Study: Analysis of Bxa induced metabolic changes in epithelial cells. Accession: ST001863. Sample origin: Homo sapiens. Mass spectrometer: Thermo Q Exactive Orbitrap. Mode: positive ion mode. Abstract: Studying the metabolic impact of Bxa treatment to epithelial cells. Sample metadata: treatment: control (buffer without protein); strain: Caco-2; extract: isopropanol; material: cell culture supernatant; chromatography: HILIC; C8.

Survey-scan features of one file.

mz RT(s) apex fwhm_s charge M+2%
325.113 290 1.9e4 9 - -
214.083 290 1.8e4 3 - -
163.133 290 8.6e4 47 - -
144.066 290 1.5e5 3 - -
196.170 291 1.7e5 4 - -
151.061 291 9.4e4 7 - -
118.065 291 8.1e4 3 - -
89.507 291 7.8e4 7 - -
283.104 291 5.2e4 7 - -
746.563 291 2.2e4 21 - -
85.028 292 6.7e4 11 - -
162.076 292 5.2e4 12 - -
440.149 292 5.1e4 17 1 -
127.039 292 7.0e4 14 - -
118.065 292 8.7e4 1 - -
354.080 292 6.4e4 3 1 -
204.087 292 4.2e4 11 - -
215.089 292 1.8e4 6 - -
144.066 293 1.6e5 4 - -
203.081 293 1.2e5 81 - -
145.050 293 1.1e5 12 1 -
118.065 293 9.1e4 1 - -
97.028 293 4.5e4 11 - -
109.028 294 2.0e4 12 - -
386.147 294 1.8e4 13 - -
214.084 294 2.0e4 10 - -
196.170 295 1.7e5 2 - -
321.999 295 2.0e4 10 - -
89.507 295 9.9e4 4 - -
118.065 295 9.1e4 44 - -
98.512 295 2.6e4 20 - -
280.996 295 2.4e4 10 - -
154.990 295 2.2e4 17 - -
533.326 295 6.1e4 3 1 -
271.093 296 3.4e4 7 1 -
144.066 296 1.3e5 3 - -
233.956 297 1.8e4 6 - -
141.000 297 7.3e4 52 1 -
351.101 297 4.9e4 5 1 -
243.134 297 4.4e4 7 1 -
548.504 299 4.3e4 24 1 -
627.535 299 3.2e4 3 1 -
663.454 299 2.5e4 34 1 -
790.589 299 2.5e4 11 - -
776.573 299 2.5e4 8 1 -
214.084 299 2.1e4 6 - -
540.447 300 2.4e4 39 - -
215.089 300 1.8e4 13 - -
102.128 300 7.2e4 30 - -
468.390 300 3.2e4 47 - -
320.134 301 6.2e4 7 1 -
212.074 302 4.2e4 47 - -
214.096 302 1.9e4 4 - -
319.150 302 2.3e4 8 - -
223.081 302 2.1e4 12 - -
184.060 303 2.1e4 27 - -
210.058 303 2.0e4 59 - -
147.076 303 2.6e4 29 - -
397.107 303 2.2e4 10 - -
391.102 303 3.8e4 24 - -
527.435 303 1.9e4 45 - -
427.173 304 6.5e4 9 - -
353.117 304 4.2e4 12 1 -
352.064 304 2.1e4 3 - -
363.101 304 3.2e4 10 - -
204.056 305 6.1e4 25 - -
100.076 305 4.8e4 49 - -
466.176 305 1.3e5 3 1 -
449.149 305 4.2e4 3 1 -
471.131 305 2.1e4 2 - -
268.104 305 9.7e4 7 1 -
136.062 306 4.7e4 6 - -
195.123 306 3.5e4 34 - -
320.097 306 4.3e4 7 1 -
419.068 306 1.9e4 8 - -
425.138 307 1.0e5 10 - -
307.027 307 4.1e4 19 - -
214.083 307 1.9e4 7 - -
260.074 307 2.7e4 11 - -
483.377 308 4.5e4 4 2 -
144.102 308 1.9e4 59 - -
426.142 309 2.2e4 9 - -
305.157 309 2.2e4 8 - -
166.072 310 1.3e5 6 1 -
283.175 311 1.3e5 8 1 -
483.409 311 1.8e4 44 - -
214.083 311 1.9e4 22 - -
436.227 311 1.8e4 3 - -
419.317 312 1.8e4 9 2 -
260.113 312 2.6e4 7 - -
149.940 312 1.8e4 35 - -
257.075 312 1.8e5 8 - -
469.361 312 2.1e4 4 2 -
374.171 313 6.1e4 26 - -
172.956 313 1.2e5 40 1 31
424.364 313 2.6e4 48 - -
280.150 313 2.4e4 8 - -
182.985 314 1.3e5 19 - -
368.095 314 5.5e4 3 - -
123.080 314 1.9e4 33 - -
